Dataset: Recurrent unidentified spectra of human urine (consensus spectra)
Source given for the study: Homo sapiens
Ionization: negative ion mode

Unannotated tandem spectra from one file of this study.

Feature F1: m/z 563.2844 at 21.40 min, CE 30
495.296 | 1.000
496.299 | 0.060
563.284 | 0.043

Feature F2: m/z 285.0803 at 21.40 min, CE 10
112.985 | 0.042
285.080 | 1.000

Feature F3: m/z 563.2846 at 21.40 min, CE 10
495.297 | 0.026
563.284 | 1.000

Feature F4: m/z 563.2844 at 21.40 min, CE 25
495.296 | 1.000
496.299 | 0.054
563.284 | 0.203

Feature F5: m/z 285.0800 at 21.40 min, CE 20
68.995 | 0.008
112.985 | 0.042
205.050 | 0.015
205.086 | 0.007
241.180 | 0.009
242.155 | 0.013
267.160 | 0.006
285.080 | 1.000

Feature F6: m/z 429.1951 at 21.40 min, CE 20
113.023 | 0.006
429.195 | 1.000

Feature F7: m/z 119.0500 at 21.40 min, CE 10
117.929 | 0.007
119.050 | 1.000

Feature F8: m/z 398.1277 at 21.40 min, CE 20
113.024 | 0.006
265.108 | 0.005
318.171 | 0.037
379.176 | 0.007
398.128 | 1.000

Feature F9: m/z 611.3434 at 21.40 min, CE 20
113.022 | 0.007
199.006 | 0.052
229.950 | 0.010
295.027 | 0.013
435.223 | 0.006
436.236 | 0.018
521.178 | 0.006
565.173 | 0.007
566.177 | 0.019
567.182 | 0.008
611.341 | 1.000

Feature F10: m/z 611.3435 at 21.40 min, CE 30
71.012 | 0.010
75.007 | 0.029
85.028 | 0.016
99.007 | 0.008
113.023 | 0.037
158.937 | 0.012
162.892 | 0.009
175.023 | 0.010
185.960 | 0.005
186.932 | 0.015
188.948 | 0.018
199.006 | 0.028
199.939 | 0.012
201.955 | 0.005
213.955 | 0.005
229.951 | 0.031
230.953 | 0.012
232.937 | 0.010
257.945 | 0.007
293.105 | 0.005
295.027 | 0.026
435.223 | 0.007
436.201 | 0.006
436.236 | 0.094
445.161 | 0.010
465.249 | 0.005
475.172 | 0.007
521.181 | 0.020
522.187 | 0.037
523.187 | 0.007
538.181 | 0.011
565.172 | 0.010
566.177 | 0.092
567.180 | 0.018
593.331 | 0.007
611.342 | 1.000

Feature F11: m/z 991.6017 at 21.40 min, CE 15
495.297 | 1.000

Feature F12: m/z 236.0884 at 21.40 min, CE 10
101.941 | 0.006
145.931 | 0.023
234.073 | 0.006
236.088 | 1.000

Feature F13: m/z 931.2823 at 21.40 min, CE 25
289.104 | 0.160
443.173 | 0.130
465.137 | 0.223
465.247 | 1.000
466.139 | 0.038
466.251 | 0.150

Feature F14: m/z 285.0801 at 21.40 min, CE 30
68.995 | 0.011
79.957 | 0.012
112.985 | 0.016
183.012 | 0.064
198.035 | 0.011
205.050 | 0.016
205.087 | 0.012
212.144 | 0.027
223.170 | 0.009
225.059 | 0.005
227.108 | 0.005
239.165 | 0.006
241.181 | 0.008
242.155 | 0.051
285.080 | 1.000

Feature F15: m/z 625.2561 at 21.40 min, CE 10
113.024 | 0.017
175.025 | 0.049
245.975 | 0.013
579.250 | 0.027
625.255 | 1.000

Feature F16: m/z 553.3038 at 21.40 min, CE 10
162.023 | 0.006
175.025 | 0.015
410.203 | 0.031
553.303 | 1.000

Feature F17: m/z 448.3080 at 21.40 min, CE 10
448.307 | 1.000

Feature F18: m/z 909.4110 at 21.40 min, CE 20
113.022 | 0.155
175.023 | 0.122
193.033 | 0.130
199.005 | 0.060
267.122 | 0.197
285.078 | 0.088
289.103 | 0.039
385.169 | 0.030
421.002 | 0.038
442.159 | 0.038
443.177 | 1.000
443.228 | 0.075
444.180 | 0.138
465.136 | 0.408
465.248 | 0.207
466.139 | 0.065
466.252 | 0.075
600.284 | 0.108
601.286 | 0.055

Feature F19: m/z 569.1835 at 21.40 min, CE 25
156.012 | 0.034
159.995 | 0.033
161.072 | 0.057
188.083 | 0.057
252.045 | 1.000
272.141 | 0.075
511.253 | 0.039
569.182 | 0.084

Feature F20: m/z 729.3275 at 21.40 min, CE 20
96.958 | 0.312
113.023 | 0.013
199.005 | 0.023
226.016 | 0.023
242.011 | 0.012
262.111 | 0.038
263.125 | 0.116
285.079 | 0.169
391.285 | 0.015
465.249 | 0.058
466.250 | 0.012
508.235 | 0.017
649.369 | 0.028
729.326 | 1.000

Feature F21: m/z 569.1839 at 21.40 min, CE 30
96.033 | 0.034
113.024 | 0.032
119.061 | 0.033
146.072 | 0.065
156.012 | 0.094
159.995 | 0.114
161.072 | 0.168
188.083 | 0.132
252.045 | 1.000
272.141 | 0.076
511.253 | 0.036

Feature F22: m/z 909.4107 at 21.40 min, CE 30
85.027 | 0.039
96.958 | 0.036
113.022 | 0.265
175.023 | 0.066
193.033 | 0.081
199.005 | 0.110
223.132 | 0.097
267.122 | 0.312
285.078 | 0.083
289.104 | 0.159
307.060 | 0.046
385.167 | 0.030
441.158 | 0.049
442.162 | 0.069
443.173 | 1.000
443.230 | 0.031
444.177 | 0.150
465.137 | 0.054
465.248 | 0.318
466.252 | 0.094
600.283 | 0.125
601.288 | 0.057

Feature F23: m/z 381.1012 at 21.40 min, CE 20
113.024 | 0.006
280.077 | 0.006
301.144 | 0.031
381.101 | 1.000

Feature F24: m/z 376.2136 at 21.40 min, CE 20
74.024 | 0.017
104.954 | 0.010
163.076 | 0.006
172.872 | 0.008
262.003 | 0.011
296.130 | 0.025
308.009 | 0.010
330.953 | 0.081
331.954 | 0.013
376.213 | 1.000

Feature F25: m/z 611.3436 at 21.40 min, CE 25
113.023 | 0.009
186.932 | 0.007
188.948 | 0.006
199.006 | 0.063
199.940 | 0.009
229.951 | 0.025
230.954 | 0.006
389.091 | 0.007
436.237 | 0.041
445.163 | 0.006
521.180 | 0.013
522.186 | 0.006
565.174 | 0.008
566.177 | 0.049
567.181 | 0.011
611.342 | 1.000

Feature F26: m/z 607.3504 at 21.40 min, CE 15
607.349 | 1.000

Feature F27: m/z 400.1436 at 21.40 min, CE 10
399.151 | 0.008
399.184 | 0.011
399.239 | 0.010
399.275 | 0.007
400.143 | 1.000

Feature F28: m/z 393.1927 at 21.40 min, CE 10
265.144 | 0.037
295.119 | 0.007
393.192 | 1.000

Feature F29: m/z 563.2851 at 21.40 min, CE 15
495.297 | 0.189
563.284 | 1.000

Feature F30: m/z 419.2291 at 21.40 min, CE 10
419.229 | 1.000

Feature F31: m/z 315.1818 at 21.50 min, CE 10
314.727 | 0.013
315.181 | 1.000

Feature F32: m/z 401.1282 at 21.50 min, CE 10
400.181 | 0.010
400.216 | 0.007
401.128 | 1.000
401.156 | 0.011
401.198 | 0.046
401.221 | 0.009
401.256 | 0.012
401.291 | 0.005

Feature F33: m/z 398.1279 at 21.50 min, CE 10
397.224 | 0.010
397.260 | 0.007
398.128 | 1.000

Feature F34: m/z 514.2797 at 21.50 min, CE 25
446.291 | 1.000
468.273 | 0.031
514.278 | 0.429

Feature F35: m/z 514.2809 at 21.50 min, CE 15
113.024 | 0.007
175.025 | 0.008
242.944 | 0.006
446.292 | 0.115
514.279 | 1.000

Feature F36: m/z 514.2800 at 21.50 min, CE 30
74.025 | 0.038
446.292 | 1.000
514.278 | 0.106

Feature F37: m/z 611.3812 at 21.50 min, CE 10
611.175 | 0.005
611.380 | 1.000

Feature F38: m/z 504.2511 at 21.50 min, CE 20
113.024 | 0.067
114.027 | 0.009
164.927 | 0.008
174.956 | 0.007
175.025 | 0.035
193.035 | 0.014
232.915 | 0.018
242.943 | 0.011
270.778 | 0.005
285.186 | 0.049
300.902 | 0.014
328.222 | 0.012
329.176 | 0.032
446.292 | 0.033
461.219 | 0.111
504.250 | 1.000

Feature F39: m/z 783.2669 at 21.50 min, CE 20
291.030 | 0.113
295.027 | 1.000
296.030 | 0.086
317.009 | 0.204
783.266 | 0.172

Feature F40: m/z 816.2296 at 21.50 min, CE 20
113.022 | 0.037
171.945 | 0.034
175.023 | 0.035
186.932 | 0.034
245.945 | 0.120
287.956 | 0.092
300.964 | 0.031
403.967 | 0.631
404.971 | 0.053
411.072 | 0.106
412.075 | 0.042
433.053 | 0.034
434.065 | 0.078
435.073 | 0.045
494.086 | 0.076
509.074 | 0.080
610.098 | 1.000
611.101 | 0.183
816.229 | 0.598
